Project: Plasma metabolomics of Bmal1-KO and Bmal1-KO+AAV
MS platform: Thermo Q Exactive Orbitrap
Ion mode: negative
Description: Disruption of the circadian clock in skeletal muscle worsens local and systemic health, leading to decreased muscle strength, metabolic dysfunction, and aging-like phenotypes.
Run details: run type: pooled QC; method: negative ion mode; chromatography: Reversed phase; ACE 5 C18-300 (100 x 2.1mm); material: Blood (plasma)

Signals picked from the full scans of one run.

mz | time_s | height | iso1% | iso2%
173.082 | 579 | 1.4e5 | 9 | -
514.892 | 579 | 2.9e4 | - | -
214.145 | 580 | 1.0e5 | 13 | -
343.212 | 580 | 2.8e4 | 19 | -
255.085 | 581 | 2.7e4 | - | -
92.006 | 582 | 5.9e4 | - | -
269.102 | 582 | 2.3e4 | - | -
227.092 | 583 | 1.5e5 | 12 | -
257.101 | 583 | 3.8e4 | - | -
160.040 | 584 | 4.2e4 | - | -
225.074 | 584 | 7.3e4 | 10 | -
193.050 | 584 | 3.3e4 | - | -
221.082 | 584 | 2.9e4 | - | -
245.139 | 584 | 3.3e4 | 17 | -
231.160 | 585 | 2.3e4 | - | -
83.036 | 585 | 3.2e4 | - | -
173.118 | 585 | 1.7e5 | 12 | -
92.006 | 585 | 5.9e4 | - | -
241.106 | 585 | 2.9e4 | - | -
310.930 | 586 | 5.5e4 | - | -
189.017 | 586 | 1.1e5 | 8 | -
294.953 | 586 | 2.8e4 | - | -
206.007 | 587 | 2.0e4 | - | -
243.123 | 587 | 8.3e4 | 16 | -
92.006 | 588 | 5.5e4 | - | -
215.092 | 588 | 3.3e4 | 8 | -
187.051 | 588 | 7.1e4 | 13 | -
289.141 | 588 | 2.3e4 | - | -
134.865 | 591 | 1.7e5 | - | -
128.959 | 591 | 1.7e5 | - | -
164.927 | 591 | 1.7e5 | - | -
187.941 | 591 | 1.7e5 | - | -
132.868 | 591 | 1.6e5 | - | -
248.887 | 591 | 1.5e5 | - | -
161.842 | 591 | 1.4e5 | - | -
229.915 | 591 | 1.3e5 | 12 | -
326.903 | 591 | 1.3e5 | - | -
179.056 | 591 | 1.3e5 | - | -
188.933 | 591 | 1.3e5 | - | -
238.931 | 591 | 1.2e5 | - | -
144.943 | 591 | 1.2e5 | - | -
168.875 | 591 | 1.2e5 | - | -
130.875 | 591 | 1.2e5 | - | -
316.874 | 591 | 1.1e5 | - | -
178.904 | 591 | 9.5e4 | - | -
183.848 | 591 | 9.4e4 | - | -
394.890 | 591 | 8.2e4 | - | -
195.051 | 591 | 7.6e4 | - | -
347.002 | 591 | 7.6e4 | - | -
124.886 | 591 | 7.3e4 | - | -
207.931 | 591 | 6.8e4 | - | -
185.845 | 591 | 6.7e4 | - | -
118.931 | 591 | 6.7e4 | - | -
92.919 | 591 | 6.3e4 | - | -
240.910 | 591 | 6.0e4 | - | -
228.902 | 591 | 6.0e4 | - | -
384.861 | 591 | 5.9e4 | - | -
148.949 | 591 | 5.5e4 | - | -
308.863 | 591 | 5.4e4 | - | -
244.985 | 591 | 5.4e4 | - | -
108.902 | 591 | 5.3e4 | - | -
171.871 | 591 | 5.3e4 | - | -
187.873 | 591 | 5.1e4 | - | -
306.919 | 591 | 5.1e4 | - | -
114.989 | 591 | 5.1e4 | - | -
215.032 | 591 | 5.0e4 | - | -
250.884 | 591 | 5.0e4 | - | -
326.830 | 591 | 4.8e4 | - | -
336.858 | 591 | 4.7e4 | - | -
178.920 | 591 | 4.6e4 | - | -
299.918 | 591 | 4.6e4 | - | -
166.924 | 591 | 4.6e4 | - | -
96.960 | 591 | 4.6e4 | - | -
298.834 | 591 | 4.6e4 | - | -
215.067 | 591 | 4.6e4 | - | -
110.899 | 591 | 4.5e4 | - | -
119.035 | 591 | 4.4e4 | - | -
135.030 | 591 | 4.4e4 | - | -
374.832 | 591 | 4.4e4 | - | -
229.952 | 591 | 4.4e4 | - | -
264.934 | 591 | 4.2e4 | - | -
177.040 | 591 | 4.2e4 | - | -
124.007 | 591 | 4.2e4 | - | -
141.868 | 591 | 4.1e4 | - | -
197.902 | 591 | 4.0e4 | - | -
235.926 | 591 | 4.0e4 | - | -
134.914 | 591 | 3.8e4 | - | -
189.931 | 591 | 3.7e4 | - | -
238.858 | 591 | 3.6e4 | - | -
306.845 | 591 | 3.6e4 | - | -
154.898 | 591 | 3.6e4 | - | -
318.871 | 591 | 3.5e4 | - | -
230.900 | 591 | 3.4e4 | - | -
185.926 | 591 | 3.4e4 | - | -
188.949 | 591 | 3.3e4 | - | -
362.875 | 591 | 3.3e4 | - | -
240.928 | 591 | 3.2e4 | - | -
410.864 | 591 | 3.2e4 | - | -
376.830 | 591 | 2.9e4 | - | -
194.924 | 591 | 2.8e4 | - | -
156.895 | 591 | 2.8e4 | - | -
145.941 | 591 | 2.8e4 | - | -
147.939 | 591 | 2.8e4 | - | -
96.922 | 591 | 2.8e4 | - | -
148.980 | 591 | 2.7e4 | - | -
390.869 | 591 | 2.7e4 | - | -
206.045 | 591 | 2.7e4 | - | -
400.835 | 591 | 2.6e4 | - | -
144.992 | 591 | 2.6e4 | - | -
120.928 | 591 | 2.6e4 | - | -
342.877 | 591 | 2.5e4 | 52 | -
348.997 | 591 | 2.4e4 | - | -
103.920 | 591 | 2.4e4 | - | -
320.886 | 591 | 2.4e4 | - | -
296.890 | 591 | 2.4e4 | - | -
300.831 | 591 | 2.4e4 | - | -
165.040 | 591 | 2.4e4 | - | -
115.015 | 591 | 2.4e4 | - | -
137.910 | 591 | 2.3e4 | - | -
254.905 | 591 | 2.3e4 | - | -
127.881 | 591 | 2.2e4 | - | -
221.903 | 591 | 2.2e4 | - | -
332.848 | 591 | 2.2e4 | - | -
179.902 | 591 | 2.2e4 | - | -
343.994 | 591 | 2.2e4 | - | -
148.918 | 591 | 2.1e4 | - | -
232.914 | 591 | 2.1e4 | - | -
179.936 | 591 | 2.1e4 | - | -
225.061 | 591 | 2.0e4 | - | -
216.937 | 591 | 2.0e4 | - | -
218.963 | 591 | 2.0e4 | - | -
80.974 | 591 | 3.0e4 | - | -
332.921 | 591 | 2.0e4 | - | -
257.139 | 592 | 3.4e4 | 18 | -
153.092 | 592 | 2.4e4 | - | -
239.090 | 592 | 4.2e4 | - | -
92.006 | 593 | 5.9e4 | - | -
130.875 | 593 | 3.4e4 | - | -
126.881 | 594 | 1.7e5 | - | -
136.910 | 594 | 1.4e5 | - | -
182.896 | 594 | 8.1e4 | - | -
237.113 | 594 | 3.7e4 | - | -
227.128 | 594 | 3.4e4 | - | -
191.931 | 594 | 3.3e4 | - | -
193.086 | 594 | 2.0e4 | - | -
172.868 | 595 | 1.4e5 | - | -
245.085 | 595 | 5.6e4 | 16 | -
298.129 | 596 | 6.1e4 | 14 | -
96.969 | 596 | 6.6e4 | - | -
172.106 | 596 | 2.7e4 | - | -
167.071 | 596 | 2.4e4 | - | -
176.960 | 597 | 2.1e4 | - | -
226.966 | 598 | 7.2e4 | - | -
316.947 | 598 | 1.6e5 | - | -
259.191 | 598 | 2.2e4 | - | -
155.071 | 599 | 3.5e4 | - | -
170.871 | 600 | 7.3e4 | - | -
446.905 | 600 | 3.2e4 | - | -
452.922 | 600 | 6.8e4 | - | -
245.139 | 601 | 2.3e4 | - | -
213.113 | 602 | 1.2e5 | 14 | -
257.139 | 603 | 4.3e4 | 20 | -
223.095 | 603 | 1.7e5 | 10 | -
588.896 | 603 | 3.5e4 | - | -
291.082 | 603 | 3.5e4 | - | -
129.976 | 604 | 1.2e5 | 3 | -
378.918 | 604 | 4.9e4 | - | -
520.909 | 604 | 4.6e4 | - | -
255.121 | 604 | 4.1e4 | - | -
193.090 | 605 | 3.5e4 | - | -
178.949 | 606 | 3.1e4 | - | -
185.082 | 607 | 1.2e5 | 10 | -
384.935 | 607 | 7.9e4 | - | -
225.113 | 607 | 2.5e4 | - | -
582.879 | 608 | 2.1e4 | - | -
213.055 | 608 | 7.8e4 | 14 | -
239.047 | 609 | 2.3e4 | - | -
146.961 | 609 | 9.7e4 | - | -
267.085 | 609 | 5.8e4 | - | -
412.999 | 609 | 4.4e4 | - | -
227.030 | 609 | 2.9e4 | - | -
480.985 | 609 | 2.2e4 | - | -
185.118 | 610 | 2.9e4 | - | -
200.101 | 610 | 2.8e4 | - | -
273.170 | 610 | 2.3e4 | - | -
345.012 | 610 | 7.6e4 | - | -
163.031 | 610 | 4.2e4 | - | -
360.975 | 610 | 2.8e4 | - | -
92.006 | 610 | 8.4e4 | - | -
509.049 | 610 | 5.3e4 | - | -
147.030 | 610 | 3.1e4 | - | -
201.005 | 611 | 9.6e4 | - | -
605.100 | 611 | 7.7e4 | - | -
463.110 | 611 | 5.2e4 | - | -
374.078 | 611 | 4.9e4 | - | -
225.010 | 611 | 3.8e4 | - | -
118.992 | 611 | 3.6e4 | - | -
278.027 | 611 | 8.2e4 | - | -
363.046 | 611 | 6.1e4 | - | -
182.988 | 611 | 6.1e4 | - | -
156.111 | 611 | 4.1e4 | - | -
435.045 | 611 | 4.0e4 | - | -
537.114 | 611 | 1.5e5 | 31 | -
255.029 | 611 | 2.3e4 | - | -
577.037 | 611 | 2.0e4 | - | -
468.120 | 611 | 8.6e4 | - | -
632.159 | 611 | 4.0e4 | - | -
208.030 | 611 | 1.7e5 | - | -
441.062 | 611 | 1.2e5 | - | -
367.058 | 611 | 1.1e5 | - | -
240.973 | 611 | 5.7e4 | - | -
225.001 | 611 | 4.9e4 | - | -
139.037 | 611 | 4.7e4 | - | -
292.988 | 611 | 4.2e4 | - | -
281.976 | 611 | 2.0e4 | - | -
321.062 | 612 | 1.1e5 | - | -
203.128 | 612 | 5.9e4 | - | -
229.023 | 612 | 3.6e4 | - | -
531.097 | 612 | 2.2e4 | - | -
303.075 | 612 | 5.9e4 | - | -
338.994 | 612 | 5.9e4 | - | -
96.053 | 612 | 5.4e4 | - | -
150.002 | 612 | 5.8e4 | - | -
147.030 | 612 | 4.3e4 | - | -
149.936 | 612 | 3.1e4 | - | -
228.159 | 613 | 1.1e5 | 22 | -
231.019 | 613 | 2.5e4 | - | -
185.056 | 613 | 2.4e4 | - | -
276.017 | 613 | 4.3e4 | - | -
198.936 | 613 | 3.0e4 | - | -
183.037 | 613 | 3.2e4 | - | -
480.985 | 613 | 2.2e4 | - | -
135.045 | 613 | 2.1e4 | - | -
165.019 | 614 | 3.0e4 | - | -
239.047 | 614 | 2.6e4 | - | -
225.020 | 614 | 2.3e4 | - | -
181.123 | 614 | 2.0e4 | - | -
347.243 | 615 | 9.4e4 | 21 | 4
253.107 | 615 | 9.2e4 | 16 | -
301.062 | 615 | 9.4e4 | 17 | -
243.159 | 615 | 2.2e4 | - | -
337.156 | 615 | 1.1e5 | 20 | -
253.062 | 615 | 8.5e4 | - | -
309.092 | 615 | 5.3e4 | 16 | -
259.154 | 615 | 3.4e4 | - | -
231.076 | 615 | 2.4e4 | - | -
211.097 | 616 | 2.5e4 | - | -
186.040 | 616 | 4.9e4 | - | -
206.972 | 616 | 2.0e4 | - | -
116.035 | 616 | 2.4e4 | - | -
260.113 | 617 | 5.5e4 | 14 | -
144.045 | 617 | 3.0e4 | - | -
271.155 | 617 | 3.6e4 | - | -
259.191 | 617 | 2.9e4 | 23 | -
421.186 | 617 | 2.0e4 | 19 | -
350.177 | 617 | 7.8e4 | 27 | -
267.087 | 618 | 5.3e4 | 17 | -
176.960 | 618 | 2.1e4 | - | -
226.966 | 618 | 7.5e4 | - | -
205.011 | 618 | 3.1e4 | - | -
223.097 | 619 | 2.1e4 | - | -
179.107 | 619 | 4.0e4 | 18 | -
294.953 | 619 | 2.8e4 | - | -
257.139 | 620 | 9.0e4 | 15 | -
179.035 | 620 | 2.1e4 | - | -
242.943 | 620 | 1.6e5 | - | -
164.927 | 620 | 4.9e4 | - | -
180.899 | 621 | 4.6e4 | - | -
132.868 | 621 | 4.3e4 | - | -
143.035 | 621 | 7.6e4 | 7 | -
186.040 | 621 | 5.1e4 | - | -
221.118 | 621 | 3.7e4 | 18 | -
260.113 | 621 | 3.4e4 | - | -
281.101 | 621 | 2.2e4 | - | -
153.128 | 622 | 4.5e4 | 15 | -
205.087 | 622 | 3.8e4 | 15 | -
283.116 | 622 | 2.5e4 | - | -
183.102 | 623 | 2.3e4 | - | -
271.155 | 623 | 3.3e4 | 20 | -
255.085 | 623 | 2.1e4 | - | -
92.006 | 625 | 6.0e4 | - | -
225.113 | 625 | 3.1e4 | - | -
187.097 | 625 | 8.3e4 | - | -
347.243 | 625 | 7.2e4 | 23 | -
180.899 | 626 | 7.1e4 | - | -
136.910 | 626 | 4.3e4 | - | -
102.948 | 626 | 3.9e4 | - | -
258.916 | 626 | 3.5e4 | - | -
188.933 | 626 | 2.2e4 | - | -
326.903 | 626 | 2.2e4 | - | -
221.081 | 626 | 5.0e4 | 18 | -
227.091 | 627 | 4.9e4 | 13 | -
303.156 | 627 | 2.0e4 | - | -
319.083 | 628 | 7.6e4 | 14 | -
181.087 | 628 | 2.1e4 | - | -
378.918 | 628 | 5.5e4 | - | -
203.129 | 629 | 1.5e5 | 11 | -
155.071 | 629 | 4.7e4 | - | -
196.025 | 629 | 3.8e4 | - | -
271.116 | 630 | 2.8e4 | - | -
138.019 | 630 | 9.2e4 | 7 | -
92.006 | 631 | 6.0e4 | - | -
197.081 | 631 | 2.6e4 | - | -
189.113 | 632 | 3.4e4 | - | -
446.905 | 632 | 3.5e4 | - | -
183.102 | 633 | 3.3e4 | - | -
187.134 | 633 | 1.4e5 | 13 | -
178.949 | 633 | 3.3e4 | - | -
255.122 | 633 | 2.8e4 | - | -
223.097 | 633 | 2.0e4 | - | -
514.892 | 634 | 3.2e4 | - | -
271.155 | 634 | 4.5e4 | 18 | -
167.071 | 635 | 3.2e4 | - | -
201.113 | 635 | 1.2e5 | 12 | -
92.006 | 636 | 6.1e4 | - | -
211.097 | 638 | 5.5e4 | 16 | -
306.919 | 638 | 4.4e4 | - | -
305.100 | 638 | 2.6e4 | - | -
192.928 | 638 | 2.3e4 | - | -
257.175 | 639 | 2.6e4 | - | -
449.275 | 639 | 2.8e4 | 26 | -
287.150 | 639 | 2.8e4 | 19 | -
146.983 | 640 | 2.4e4 | - | -
374.906 | 640 | 2.3e4 | - | -
588.897 | 640 | 4.0e4 | - | -
148.949 | 640 | 2.1e4 | - | -
228.132 | 640 | 2.0e4 | - | -
269.138 | 641 | 2.1e4 | - | -
201.149 | 641 | 1.5e5 | 12 | -
209.085 | 642 | 3.6e4 | - | -
301.072 | 642 | 4.1e4 | 25 | -
329.233 | 642 | 7.8e4 | 24 | -
239.090 | 643 | 8.0e4 | 12 | -
92.006 | 643 | 6.0e4 | - | -
185.118 | 644 | 1.4e5 | 10 | -
310.163 | 644 | 7.9e4 | 17 | -
104.954 | 644 | 5.5e4 | - | -
238.931 | 644 | 4.7e4 | - | -
253.106 | 644 | 3.0e4 | - | -
189.113 | 644 | 7.4e4 | 13 | -
162.077 | 644 | 2.2e4 | - | -
154.996 | 644 | 3.1e4 | - | -
247.118 | 644 | 2.6e4 | - | -
241.144 | 645 | 1.2e5 | 17 | -
253.144 | 645 | 2.9e4 | - | -
181.087 | 645 | 1.2e5 | 11 | -
179.071 | 645 | 2.2e4 | - | -
227.129 | 645 | 1.4e5 | 13 | -
168.030 | 645 | 1.0e5 | 8 | -
384.935 | 645 | 9.6e4 | - | -
203.129 | 645 | 5.1e4 | - | -
241.105 | 645 | 1.2e5 | 14 | -
273.170 | 645 | 3.1e4 | - | -
449.275 | 646 | 3.3e4 | 28 | -
285.170 | 646 | 2.7e4 | - | -
197.154 | 646 | 2.2e4 | - | -
198.040 | 647 | 2.1e4 | - | -
207.066 | 647 | 2.1e4 | - | -
339.180 | 648 | 7.6e4 | 20 | -
375.158 | 648 | 2.3e4 | - | -
385.186 | 648 | 4.9e4 | 23 | -
92.006 | 649 | 5.9e4 | - | -
157.087 | 649 | 5.0e4 | - | -
259.191 | 649 | 2.3e4 | - | -
170.944 | 650 | 3.0e4 | - | -
335.074 | 650 | 2.0e4 | - | -
90.027 | 650 | 3.9e4 | - | -
223.097 | 650 | 3.2e4 | - | -
247.118 | 650 | 3.1e4 | - | -
169.087 | 651 | 1.2e5 | 11 | -
199.097 | 651 | 7.1e4 | 10 | -
271.155 | 651 | 9.0e4 | 14 | -
125.097 | 652 | 2.6e4 | - | -
83.036 | 652 | 3.2e4 | - | -
285.170 | 653 | 2.9e4 | - | -
173.082 | 653 | 8.0e4 | 11 | -
520.909 | 653 | 5.4e4 | - | -
452.922 | 654 | 7.9e4 | - | -
229.050 | 656 | 3.1e4 | - | -
171.027 | 656 | 2.5e4 | - | -
225.149 | 657 | 7.2e4 | 17 | -
84.990 | 657 | 2.8e4 | - | -
197.963 | 658 | 5.1e4 | - | -
119.947 | 658 | 2.4e4 | - | -
656.885 | 658 | 1.9e4 | - | -
223.097 | 658 | 7.2e4 | 13 | -
582.879 | 658 | 2.5e4 | - | -
310.930 | 658 | 5.7e4 | - | -
142.996 | 659 | 4.6e4 | - | -
211.097 | 659 | 6.7e4 | 11 | -
165.055 | 659 | 6.1e4 | - | -
215.128 | 659 | 9.3e4 | 15 | -
213.113 | 659 | 9.0e4 | 14 | 4
169.123 | 659 | 1.1e5 | 11 | -
281.100 | 659 | 3.1e4 | - | -
167.107 | 659 | 2.2e4 | - | -
146.966 | 660 | 4.6e4 | - | -
362.940 | 661 | 2.9e4 | 21 | 11
239.129 | 661 | 2.1e4 | 13 | -
129.976 | 662 | 1.4e5 | - | -
